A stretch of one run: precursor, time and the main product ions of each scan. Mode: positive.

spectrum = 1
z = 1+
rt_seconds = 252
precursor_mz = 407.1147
227.0504=999
104.9928=776
116.9927=267
90.9773=230
135.0031=155
143.0317=95
165.0137=95
158.9643=91
240.9548=56
240.9675=47
225.0348=45
228.0543=36
62.9826=24
287.0592=22
//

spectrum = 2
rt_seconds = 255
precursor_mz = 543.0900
104.9929=999
240.9674=906
90.9774=733
158.9644=533
226.9519=324
172.9801=290
227.0506=264
116.9928=176
135.0032=79
407.1284=68
252.9676=66
160.0348=50
198.9568=49
241.9708=45
//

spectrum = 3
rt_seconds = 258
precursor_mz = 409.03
227.0504=999
90.9773=684
158.9643=308
206.0460=166
104.9928=145
228.0539=128
205.0685=96
160.0347=72
116.9927=46
226.9517=32
135.0031=29
119.0083=24
229.0548=21
143.0082=21
//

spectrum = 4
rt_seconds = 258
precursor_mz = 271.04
104.9928=999
116.9927=293
203.0529=210
135.0031=142
165.0137=87
90.9773=79
225.0348=27
62.9826=24
203.0154=20
105.9961=16
134.0191=12
90.0556=11
204.0562=10
//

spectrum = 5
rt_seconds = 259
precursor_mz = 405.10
104.9928=999
116.9927=373
135.0031=216
165.0137=138
225.0348=90
222.0201=56
134.0191=30
62.9826=26
317.0204=17
222.0629=15
207.0242=15
105.9962=14
301.0258=13
61.0405=12
//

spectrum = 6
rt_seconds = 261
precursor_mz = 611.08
240.9674=999
227.0505=795
104.9929=310
206.0461=246
226.9518=232
295.0380=191
172.9800=173
205.0687=149
180.9043=133
158.9644=130
90.9773=107
160.0347=90
245.0748=62
252.9675=62
//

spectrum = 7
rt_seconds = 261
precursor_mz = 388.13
205.0685=999
206.0459=260
206.0717=128
207.0726=23
146.9723=13
207.0497=12
//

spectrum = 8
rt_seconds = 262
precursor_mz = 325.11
145.0473=999
142.9483=410
203.0529=358
205.0686=101
206.0461=47
146.0506=34
124.9379=33
204.0563=20
85.0291=19
140.0684=12
//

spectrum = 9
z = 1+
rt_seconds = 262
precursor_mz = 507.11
142.9483=999
205.0686=276
206.0461=165
124.9379=49
206.0719=19
164.9302=18
140.0683=18
191.0406=13
//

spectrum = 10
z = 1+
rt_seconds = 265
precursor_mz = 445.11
205.0687=999
80.9486=785
206.0462=383
82.9457=181
164.9304=170
142.9484=130
206.0720=85
359.0286=54
73.0477=46
244.8969=42
91.0581=40
149.0452=36
263.0273=26
222.0202=21
//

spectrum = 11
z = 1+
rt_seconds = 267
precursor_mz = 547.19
365.1053=999
245.0748=369
206.0461=365
205.0686=140
366.1091=125
203.0529=99
246.0786=32
142.9483=30
164.9303=18
146.9725=15
//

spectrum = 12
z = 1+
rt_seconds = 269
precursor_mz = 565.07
205.0685=999
206.0459=421
164.9302=369
203.0153=87
206.0716=77
80.9485=46
245.0746=34
222.0198=31
82.9456=29
284.8890=29
266.8786=19
142.9483=18
262.9072=17
203.0524=15
//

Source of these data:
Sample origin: Aspergillus aculeatus
Acquired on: Q Exactive
Study: FAC-MS A terreus
Keywords: FAC-MS
